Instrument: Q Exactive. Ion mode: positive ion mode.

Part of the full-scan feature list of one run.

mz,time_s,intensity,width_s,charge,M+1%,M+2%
608.089,617,5.5e6,15,1,19,6
625.114,617,7.2e5,15,1,21,-
265.103,617,5.8e5,66,-,-,-
204.087,618,3.0e6,12,1,9,-
630.070,618,1.0e6,18,1,18,6
191.066,618,5.8e5,19,-,-,-
136.062,618,5.6e5,52,-,-,-
230.066,620,5.2e5,18,1,10,-
293.097,621,3.1e6,13,1,11,2
192.050,621,6.7e5,18,1,9,-
186.062,621,6.4e5,16,-,-,-
210.061,624,9.7e5,18,1,7,-
276.118,624,8.2e5,16,1,9,-
241.031,624,5.6e5,13,-,-,-
249.045,625,4.6e6,13,1,1,9
322.070,625,1.1e6,13,1,11,5
231.097,627,1.3e6,16,1,11,-
263.123,640,8.8e6,12,1,11,1
223.075,643,7.0e5,12,-,-,-
335.073,643,5.6e5,12,1,8,-
203.053,646,8.8e5,12,1,6,-
706.081,660,4.9e5,25,-,-,-
136.062,662,2.6e6,6,-,-,-
617.947,662,6.5e5,24,-,-,-
529.971,663,3.5e6,15,1,25,15
570.998,663,3.2e6,15,1,27,16
508.003,665,2.0e7,18,1,11,3
212.095,665,9.0e6,52,1,7,5
618.072,665,7.1e5,25,-,-,-
104.071,665,5.1e5,108,-,-,-
210.061,666,6.5e5,13,-,-,-
737.993,668,2.4e6,16,1,33,21
226.056,670,7.1e6,18,1,7,2
584.088,670,1.5e6,16,1,16,5
291.129,670,1.2e6,15,1,10,-
171.113,670,1.1e6,71,-,-,-
405.009,672,1.6e6,16,1,10,3
207.061,672,9.5e5,16,1,8,-
422.035,672,9.1e5,16,1,11,-
340.087,673,5.3e5,13,1,13,-
